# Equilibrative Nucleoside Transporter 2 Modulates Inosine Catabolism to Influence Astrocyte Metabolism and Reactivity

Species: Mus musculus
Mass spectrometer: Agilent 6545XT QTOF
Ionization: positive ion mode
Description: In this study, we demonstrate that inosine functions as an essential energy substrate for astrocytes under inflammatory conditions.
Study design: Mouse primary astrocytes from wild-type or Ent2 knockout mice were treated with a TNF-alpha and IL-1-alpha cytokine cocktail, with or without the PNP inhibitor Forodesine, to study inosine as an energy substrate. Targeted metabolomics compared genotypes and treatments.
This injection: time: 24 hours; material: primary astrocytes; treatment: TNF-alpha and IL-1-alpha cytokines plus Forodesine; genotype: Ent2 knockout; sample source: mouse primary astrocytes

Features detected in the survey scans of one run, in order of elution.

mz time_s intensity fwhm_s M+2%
153.091 31 3.4e2 10 -
137.097 31 2.9e2 5 -
265.003 32 3.2e2 3 -
139.095 32 3.3e2 24 -
98.072 32 2.9e2 3 -
153.138 33 3.3e2 10 -
96.080 33 3.0e2 4 -
181.123 34 3.0e2 7 -
141.091 36 3.0e2 7 -
82.914 36 2.6e2 7 -
146.926 36 2.7e2 6 -
118.122 37 3.3e2 11 -
137.097 37 3.4e2 2 -
155.107 37 2.8e2 8 -
425.362 38 2.5e2 4 -
274.910 39 3.6e2 6 -
98.072 40 4.9e2 11 -
195.138 41 3.0e2 8 -
118.122 42 3.6e2 4 -
266.864 42 3.4e2 2 -
251.982 42 2.9e2 12 -
158.997 42 2.9e2 17 -
112.076 42 2.8e2 5 -
124.086 43 4.2e2 16 -
139.094 43 3.9e2 6 -
169.133 43 3.6e2 5 -
198.196 44 4.1e2 20 -
82.065 44 3.4e2 16 -
70.066 45 3.5e2 7 -
96.081 45 2.9e2 4 -
195.138 46 3.4e2 3 -
153.138 46 3.1e2 5 -
181.124 46 2.8e2 2 -
127.075 46 3.3e2 25 -
274.910 46 3.0e2 6 -
84.996 46 2.8e2 3 -
153.091 47 3.2e2 8 -
675.259 48 9.6e2 2 -
637.304 48 1.4e3 3 -
659.284 48 1.1e3 2 -
413.265 49 6.1e2 2 -
391.284 49 5.9e2 4 -
485.289 49 1.3e3 2 -
548.300 49 1.3e3 3 -
445.119 49 1.3e3 3 -
281.050 49 1.2e3 3 -
167.055 49 1.1e3 3 -
480.156 49 1.0e3 2 -
207.032 49 1.0e3 3 -
149.024 49 9.6e2 2 -
313.273 49 9.1e2 2 -
149.045 49 8.9e2 3 -
628.192 49 6.8e2 3 -
389.111 49 5.8e2 2 -
135.081 50 1.4e3 3 -
392.254 50 8.7e2 2 -
292.202 50 7.8e2 2 -
107.086 50 7.7e2 3 -
518.298 50 5.9e2 2 -
109.101 50 4.4e2 14 -
281.137 50 1.3e3 3 -
91.054 50 8.2e2 5 -
372.977 50 8.0e2 13 -
562.324 50 5.9e2 2 -
295.117 50 4.9e2 2 -
142.122 50 4.6e2 4 -
135.117 51 1.4e3 3 -
719.929 51 1.0e3 8 -
957.887 51 9.9e2 17 -
332.279 51 9.9e2 3 -
1074.870 51 8.3e2 9 -
840.905 51 7.6e2 8 -
955.890 51 7.0e2 17 -
725.920 51 6.9e2 7 -
602.946 51 6.1e2 8 -
297.242 51 4.5e2 3 -
122.097 51 3.5e2 3 -
387.191 51 9.0e2 3 -
209.190 51 8.2e2 3 -
489.958 51 7.1e2 9 -
253.997 51 6.9e2 17 -
1072.873 51 6.6e2 8 -
959.884 51 5.5e2 17 -
606.941 51 5.1e2 17 -
842.902 51 3.9e2 7 -
485.964 52 1.1e3 17 -
604.944 52 9.1e2 10 -
953.893 52 3.5e2 5 -
1193.850 52 3.0e2 6 -
1076.867 52 5.7e2 11 -
1191.851 52 3.7e2 6 -
190.125 54 5.6e2 3 -
838.908 55 6.7e2 17 -
836.910 55 3.6e2 6 -
1078.865 55 3.2e2 5 -
103.075 55 1.4e3 2 -
245.136 55 1.3e3 2 -
289.162 55 1.3e3 2 -
306.242 55 1.2e3 2 -
251.999 55 1.1e3 18 -
696.435 55 8.0e2 2 -
284.206 55 7.8e2 2 -
251.185 55 7.6e2 2 -
560.363 55 7.5e2 2 -
628.381 56 1.4e3 2 -
650.394 56 1.3e3 2 -
59.049 56 1.3e3 3 -
606.368 56 1.3e3 2 -
694.420 56 1.3e3 2 -
652.410 56 1.2e3 2 -
584.355 56 1.2e3 2 -
672.408 56 1.1e3 2 -
692.404 56 1.0e3 2 -
648.379 56 1.0e3 2 -
604.352 56 1.0e3 2 -
562.343 56 1.0e3 2 -
516.336 56 1.0e3 2 -
560.326 56 8.4e2 2 -
716.433 56 7.5e2 2 -
540.329 56 6.9e2 3 -
736.429 56 6.7e2 2 -
518.318 56 6.2e2 3 -
443.273 56 5.5e2 2 -
437.235 56 5.3e2 3 -
399.246 56 5.0e2 2 -
124.025 56 1.6e3 3 -
82.998 56 1.3e3 5 -
344.227 56 1.3e3 6 -
172.133 56 8.5e2 12 -
349.182 56 6.5e2 2 -
101.008 56 5.7e2 5 -
122.096 56 3.8e2 8 -
275.146 57 4.4e2 6 -
305.157 57 1.1e3 5 -
434.312 57 5.0e2 9 -
163.959 57 4.7e2 6 -
143.019 57 4.7e2 4 -
194.117 58 1.1e3 9 -
473.264 58 6.7e2 8 -
139.972 58 3.9e2 7 -
253.164 58 3.3e2 5 -
724.883 58 2.8e2 5 -
141.110 58 9.0e2 6 -
124.076 58 3.7e2 4 -
104.107 59 6.1e2 18 -
146.165 60 5.5e2 7 -
284.178 60 2.5e2 4 -
203.223 60 6.1e2 7 -
72.081 60 3.5e2 2 -
215.223 61 8.8e2 8 -
112.112 61 2.5e2 4 -
129.139 61 6.0e2 7 -
728.878 61 4.4e2 8 -
375.934 61 3.3e2 8 -
165.054 61 3.3e2 5 -
135.081 61 2.9e2 9 -
490.919 61 2.9e2 4 -
240.152 61 2.7e2 3 -
222.113 62 3.3e2 7 -
127.123 62 3.2e2 5 -
115.087 62 3.7e2 2 -
281.138 62 3.2e2 4 -
158.165 62 2.9e2 6 -
387.192 62 2.5e2 2 -
182.030 63 3.0e2 3 -
109.076 63 2.9e2 4 -
91.054 64 3.3e2 9 -
288.289 65 2.7e2 7 -
253.164 65 3.1e2 3 -
388.254 66 1.4e3 4 -
432.279 66 1.2e3 3 -
177.112 66 7.5e2 5 -
134.118 66 5.8e2 3 -
300.201 66 5.7e2 5 -
139.088 66 4.3e2 10 -
327.201 66 1.2e3 3 -
202.179 66 6.1e2 16 -
560.325 66 3.7e2 2 -
371.227 66 3.2e2 2 -
152.107 67 4.2e2 3 -
194.164 67 3.9e2 8 -
168.011 67 3.7e2 5 -
108.044 67 1.3e3 5 -
130.159 67 1.2e3 5 -
77.017 67 1.2e3 3 -
187.053 67 1.2e3 5 -
80.050 67 8.1e2 4 -
102.012 67 6.3e2 3 -
140.937 67 5.1e2 7 -
286.997 67 4.8e2 5 -
75.001 67 4.8e2 3 -
140.071 67 4.5e2 3 -
226.928 67 3.6e2 2 -
100.077 67 3.4e2 3 -
82.029 68 5.5e2 6 -
366.001 68 4.6e2 5 -
82.052 68 3.6e2 6 -
289.013 68 2.9e2 3 -
84.045 68 2.4e2 2 -
100.113 68 5.4e2 5 -
